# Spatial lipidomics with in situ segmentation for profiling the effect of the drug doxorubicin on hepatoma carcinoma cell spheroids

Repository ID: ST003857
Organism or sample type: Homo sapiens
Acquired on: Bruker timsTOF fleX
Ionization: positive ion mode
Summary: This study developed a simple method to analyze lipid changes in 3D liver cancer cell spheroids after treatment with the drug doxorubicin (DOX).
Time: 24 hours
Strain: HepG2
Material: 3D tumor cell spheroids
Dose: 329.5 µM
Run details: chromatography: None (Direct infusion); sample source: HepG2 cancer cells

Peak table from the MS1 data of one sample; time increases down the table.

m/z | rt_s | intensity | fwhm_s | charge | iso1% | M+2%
433.233 | 136 | 4.5e3 | 1 | - | - | -
587.921 | 136 | 4.2e3 | 1 | - | - | -
357.973 | 136 | 9.5e3 | 1 | 1 | 28 | 54
570.918 | 136 | 7.0e3 | 1 | - | - | -
375.983 | 136 | 6.4e3 | 1 | - | - | -
247.084 | 136 | 4.3e3 | 0 | - | - | -
245.041 | 137 | 4.2e3 | 1 | - | - | -
383.949 | 137 | 4.2e3 | 1 | - | - | -
250.916 | 137 | 6.5e3 | 0 | - | - | -
433.233 | 137 | 5.2e3 | 1 | 1 | 32 | -
570.918 | 137 | 1.5e4 | 0 | 1 | 26 | 9
357.973 | 137 | 9.6e3 | 1 | 1 | 26 | 62
587.921 | 137 | 8.4e3 | 1 | 1 | 26 | -
375.983 | 137 | 5.5e3 | 1 | 1 | 30 | -
497.982 | 137 | 4.4e3 | 1 | - | - | -
723.934 | 137 | 4.4e3 | 1 | 1 | 36 | -
777.853 | 137 | 4.3e3 | 0 | 1 | 61 | 11
247.085 | 137 | 4.1e3 | 1 | - | - | -
250.916 | 138 | 4.7e3 | 0 | - | - | -
357.972 | 138 | 9.2e3 | 1 | 1 | 29 | 59
433.233 | 138 | 6.8e3 | 1 | 1 | 31 | -
375.983 | 138 | 5.3e3 | 1 | 1 | 23 | -
497.981 | 138 | 4.6e3 | 1 | 1 | 40 | 15
274.270 | 138 | 4.5e3 | 1 | 1 | 15 | -
570.918 | 138 | 8.6e3 | 1 | 1 | 30 | 11
587.921 | 138 | 4.8e3 | 1 | - | - | -
383.949 | 138 | 4.3e3 | 1 | - | - | -
365.013 | 138 | 6.6e3 | 1 | 1 | 20 | -
250.915 | 139 | 5.2e3 | 0 | - | - | -
274.039 | 139 | 4.5e3 | 1 | - | - | -
247.084 | 139 | 4.1e3 | 1 | 1 | 13 | -
433.233 | 139 | 6.1e3 | 1 | 1 | 29 | -
357.973 | 139 | 9.4e3 | 1 | 1 | 24 | 51
570.918 | 139 | 8.8e3 | 1 | 1 | 24 | 10
587.920 | 139 | 5.3e3 | 1 | - | - | -
375.983 | 139 | 5.1e3 | 1 | 1 | 28 | 10
365.013 | 139 | 5.1e3 | 0 | - | - | -
365.013 | 139 | 5.6e3 | 0 | - | - | -
357.973 | 139 | 5.2e3 | 1 | 1 | 25 | 75
250.915 | 139 | 4.9e3 | 0 | - | - | -
344.964 | 140 | 2.3e4 | 1 | 1 | 16 | -
362.973 | 140 | 2.3e4 | 1 | 1 | 18 | 6
570.918 | 140 | 5.4e3 | 1 | 1 | 28 | 11
375.983 | 141 | 4.7e3 | 1 | - | - | -
433.233 | 141 | 1.0e4 | 1 | 1 | 33 | -
357.972 | 141 | 7.3e3 | 1 | 1 | 25 | 66
570.918 | 141 | 6.8e3 | 1 | 1 | 31 | 11
250.915 | 141 | 6.1e3 | 0 | - | - | -
274.270 | 141 | 4.3e3 | 1 | - | - | -
587.920 | 141 | 4.2e3 | 1 | 1 | 26 | 9
357.972 | 142 | 9.1e3 | 1 | 1 | 26 | 55
570.918 | 142 | 8.1e3 | 1 | 1 | 28 | 11
375.983 | 142 | 5.2e3 | 1 | 1 | 26 | 12
587.920 | 142 | 4.7e3 | 1 | 1 | 33 | -
247.084 | 142 | 4.4e3 | 1 | 1 | 19 | -
383.949 | 142 | 4.4e3 | 1 | 1 | 37 | 10
433.233 | 142 | 7.5e3 | 1 | - | - | -
274.270 | 142 | 7.0e3 | 1 | 1 | 17 | -
273.035 | 142 | 2.0e4 | 1 | 1 | 16 | -
360.701 | 142 | 1.5e4 | 0 | - | - | -
246.806 | 142 | 1.2e4 | 0 | - | - | -
364.810 | 142 | 1.1e4 | 0 | 1 | 9 | -
494.715 | 142 | 8.3e3 | 0 | - | - | -
610.609 | 142 | 8.2e3 | 0 | - | - | -
250.915 | 142 | 7.4e3 | 0 | - | - | -
380.820 | 142 | 4.7e3 | 0 | - | - | -
337.824 | 142 | 4.2e3 | 0 | - | - | -
452.726 | 142 | 3.9e3 | 0 | - | - | -
386.811 | 142 | 3.9e3 | 0 | - | - | -
344.964 | 142 | 2.0e4 | 1 | 1 | 20 | -
357.972 | 142 | 5.3e3 | 1 | 1 | 29 | 72
247.084 | 143 | 5.5e3 | 1 | - | - | -
357.972 | 143 | 1.1e4 | 1 | 1 | 25 | 56
375.983 | 143 | 7.0e3 | 1 | 1 | 27 | -
497.981 | 143 | 4.8e3 | 0 | 1 | 40 | 16
723.933 | 143 | 4.4e3 | 0 | 1 | 30 | -
570.918 | 143 | 1.5e4 | 0 | 1 | 25 | 8
587.920 | 143 | 8.4e3 | 0 | 1 | 27 | -
777.853 | 143 | 4.0e3 | 0 | - | - | -
273.035 | 144 | 1.9e4 | 0 | - | - | -
357.973 | 144 | 8.8e3 | 0 | 1 | 23 | 47
375.983 | 144 | 5.8e3 | 0 | - | - | -
570.918 | 144 | 4.4e3 | 0 | 1 | 27 | -
247.084 | 144 | 4.1e3 | 0 | - | - | -
362.973 | 144 | 1.4e4 | 0 | - | - | -
357.973 | 144 | 6.2e3 | 0 | - | - | -
247.085 | 144 | 4.4e3 | 0 | - | - | -
344.964 | 145 | 2.1e4 | 0 | 1 | 17 | 4
362.973 | 145 | 2.0e4 | 0 | 1 | 17 | 8
357.972 | 145 | 7.3e3 | 0 | - | - | -
570.917 | 145 | 4.9e3 | 0 | 1 | 28 | 15
359.972 | 145 | 4.0e3 | 0 | - | - | -
433.233 | 145 | 5.4e3 | 1 | 1 | 34 | -
344.964 | 146 | 1.1e4 | 2 | - | - | -
357.973 | 146 | 5.2e3 | 2 | 1 | 22 | 41
760.574 | 147 | 8.2e3 | 1 | 1 | 43 | 11
732.544 | 147 | 6.0e3 | 1 | 1 | 46 | 26
786.590 | 147 | 3.9e3 | 1 | 1 | 44 | 27
239.102 | 147 | 4.8e3 | 1 | 1 | 11 | -
527.151 | 147 | 4.5e3 | 1 | 1 | 19 | 6
